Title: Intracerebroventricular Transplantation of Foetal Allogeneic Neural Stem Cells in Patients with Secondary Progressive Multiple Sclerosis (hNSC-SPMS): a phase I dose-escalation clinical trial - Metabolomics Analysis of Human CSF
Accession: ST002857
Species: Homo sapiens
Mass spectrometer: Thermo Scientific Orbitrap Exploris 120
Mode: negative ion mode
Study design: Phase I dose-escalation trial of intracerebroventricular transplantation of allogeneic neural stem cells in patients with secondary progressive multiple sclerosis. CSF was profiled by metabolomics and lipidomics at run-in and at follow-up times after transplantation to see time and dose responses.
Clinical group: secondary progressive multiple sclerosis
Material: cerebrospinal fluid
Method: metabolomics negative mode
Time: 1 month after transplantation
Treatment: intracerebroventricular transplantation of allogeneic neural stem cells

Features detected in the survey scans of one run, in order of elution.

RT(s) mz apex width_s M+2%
141 487.0169 7.6e5 1 17
141 559.2070 1.5e5 1 -
141 300.0847 7.7e4 4 -
141 507.0308 9.8e5 1 -
141 413.0154 8.4e5 1 -
141 436.0410 7.8e5 2 -
141 437.0597 3.4e5 1 -
141 455.0481 1.9e5 1 -
141 313.0422 1.8e5 1 -
141 377.0391 4.5e5 1 -
141 450.0969 3.9e5 1 -
141 110.9758 1.2e5 4 -
141 729.0870 1.1e5 2 -
141 348.2032 1.0e5 4 -
141 417.2680 9.8e4 3 -
141 789.1445 7.8e4 2 -
142 445.2391 1.3e6 7 -
142 444.2454 7.7e5 14 -
142 265.1479 5.8e5 23 -
142 439.0689 5.5e5 2 -
142 248.0799 5.2e5 9 -
142 649.0890 3.6e5 1 -
142 368.2655 3.6e5 5 -
142 651.0866 2.8e5 1 -
142 803.1603 1.7e5 2 -
142 237.0442 1.6e5 1 -
142 676.1081 1.5e5 2 -
142 804.1615 1.4e5 2 -
142 780.5198 1.2e5 3 -
142 379.2443 1.1e5 5 -
142 541.0365 1.1e5 2 -
142 126.9360 9.7e4 3 -
142 403.3246 8.9e4 2 -
142 653.4591 8.4e4 2 -
142 377.0213 8.2e4 3 -
142 291.2001 6.3e4 2 -
142 515.4502 1.3e6 1 -
142 389.0403 9.0e5 1 -
142 366.2221 8.4e5 2 -
142 519.1036 7.4e5 2 24
142 645.1305 6.9e5 2 72
142 806.1349 6.4e5 2 49
142 515.0670 6.3e5 1 60
142 510.3649 5.4e5 8 -
142 886.6080 4.9e5 1 -
142 307.1945 3.2e5 4 -
142 593.4276 2.9e5 2 -
142 267.1578 2.7e5 2 -
142 441.0658 2.6e5 2 -
142 327.0943 2.6e5 1 -
142 589.3362 2.3e5 6 -
142 512.3618 2.1e5 5 -
142 342.1730 2.0e5 3 -
142 542.0862 1.9e5 1 -
142 672.1493 1.8e5 3 -
142 588.3417 1.7e5 4 -
142 401.1407 1.6e5 2 -
142 594.3756 1.3e5 4 -
142 882.0841 1.0e5 2 -
142 723.1250 1.0e5 2 -
142 537.3832 1.0e5 4 -
142 545.2640 1.0e5 4 -
142 571.1118 9.7e4 4 -
142 551.3625 9.6e4 4 -
142 586.5319 9.0e4 2 -
142 173.0456 8.9e4 2 -
142 561.4380 7.3e4 1 -
142 249.0779 7.3e4 2 -
142 255.0877 7.2e4 3 -
142 451.2912 7.1e4 4 -
142 80.0016 7.0e4 1 -
142 180.9568 7.0e4 2 -
142 345.1681 6.6e4 3 -
142 297.2435 2.3e5 3 -
142 377.2999 1.2e5 3 -
142 785.0537 9.7e4 2 -
142 470.2866 8.9e4 3 -
142 559.0388 6.1e5 1 48
142 586.0578 3.3e5 1 -
142 166.9937 2.7e5 7 -
142 579.1249 1.0e5 1 -
143 468.9887 1.5e5 1 -
143 199.1704 1.4e5 2 -
143 509.0100 1.3e5 2 -
143 285.2436 1.1e5 2 -
143 115.0401 8.7e4 5 -
143 599.0602 1.2e6 1 35
143 635.0370 1.2e6 1 73
143 595.1018 5.9e5 3 -
143 463.1131 3.7e5 2 -
143 677.5495 1.5e5 5 -
143 617.4821 1.4e5 5 -
143 93.0207 1.3e5 1 -
143 84.9512 1.0e5 4 -
143 419.3017 4.0e5 2 -
143 649.0888 3.5e5 1 -
143 441.2630 2.8e5 6 -
143 94.9808 1.6e5 7 -
144 112.9550 3.6e5 2 -
144 74.9902 3.1e5 4 -
144 236.0963 2.6e5 12 -
144 66.0098 1.5e5 9 -
144 211.0463 1.4e6 1 -
144 450.0929 1.2e6 1 -
144 74.9908 1.1e6 4 -
144 300.0257 8.4e5 2 -
144 359.0475 8.4e5 1 -
144 247.0439 8.3e5 1 -
144 169.0343 6.5e5 2 -
144 126.9050 6.2e5 8 -
144 136.8632 5.6e5 7 -
144 282.9952 4.9e5 1 -
144 82.9541 3.9e5 8 -
144 275.0544 3.5e5 4 -
144 167.0200 3.4e5 2 -
144 143.9914 3.1e5 1 -
144 326.1877 2.8e5 10 -
144 99.9258 2.4e5 4 -
144 215.0329 2.0e5 2 -
144 527.2533 1.9e5 7 -
144 701.5403 1.7e5 2 -
144 138.8601 1.4e5 6 -
144 125.9004 3.8e5 5 -
144 821.1165 3.3e5 3 -
144 858.0928 2.7e5 2 -
144 408.2687 2.6e5 6 -
144 669.1752 2.4e5 3 -
144 118.9183 2.1e5 14 -
144 534.3542 2.0e5 9 -
144 563.2484 1.8e5 2 -
144 112.9993 1.6e5 7 -
144 147.9589 1.5e5 8 -
144 407.2570 1.3e6 1 -
144 611.3837 3.0e5 5 -
144 702.5975 1.6e5 4 -
144 129.0194 1.5e5 2 -
145 473.3851 3.4e5 7 -
145 228.9662 1.3e6 1 -
145 523.1164 1.2e6 1 -
145 445.0847 9.6e5 1 -
145 93.0013 3.5e5 4 -
145 593.3731 3.4e5 3 -
145 92.0216 9.4e5 3 -
145 533.3518 5.2e5 6 -
145 779.5170 2.3e5 5 -
145 617.4822 2.1e5 3 -
145 782.0956 1.5e5 4 -
145 539.0933 1.4e6 1 -
145 659.0272 1.3e6 2 21
145 585.0988 1.3e6 1 -
145 407.2655 1.3e6 8 -
145 662.0557 1.1e6 1 28
145 453.0361 9.1e5 1 -
145 531.0464 7.7e5 1 -
145 232.9246 6.4e5 1 -
145 750.1643 6.4e5 3 -
145 305.9636 6.4e5 2 -
145 467.0538 6.0e5 1 -
145 525.0770 4.4e5 1 -
145 465.3074 4.0e5 7 -
145 655.0685 3.1e5 2 -
145 747.1167 2.6e5 2 -
145 659.0818 1.7e5 1 -
145 954.1221 1.5e5 3 -
146 743.1937 1.4e6 3 38
146 317.0724 8.0e5 3 -
146 466.0896 4.8e5 1 -
146 726.1782 3.7e5 2 -
146 653.0861 2.9e5 1 -
146 611.3293 2.6e5 5 -
146 135.9711 2.5e5 5 -
146 469.2925 2.2e5 12 -
146 745.1185 4.5e5 2 -
146 583.0287 4.3e5 1 -
146 299.0505 2.9e5 3 -
146 321.0626 2.4e5 2 -
146 525.0415 1.8e5 2 -
146 549.2891 1.7e5 2 -
146 744.1393 1.4e5 2 -
146 136.8631 5.6e5 1 -
146 505.0515 5.6e5 4 -
146 783.0940 3.9e5 1 -
146 785.0543 3.2e5 2 -
146 781.0948 3.0e5 2 -
146 787.0521 1.7e5 2 -
147 250.1448 1.4e6 1 -
147 445.3536 9.8e5 3 -
147 300.0433 3.8e5 3 -
147 243.0534 2.4e5 4 -
147 734.0648 2.3e5 4 -
147 282.9952 1.6e5 2 -
147 118.0159 1.6e5 2 -
147 573.0909 1.3e6 2 -
147 437.0248 6.2e5 1 -
147 241.0390 5.8e5 2 -
147 421.3090 4.7e5 3 -
147 537.1142 1.7e5 2 -
147 423.3061 1.6e5 3 -
147 507.0852 1.5e5 1 -
147 857.0930 4.3e5 3 75
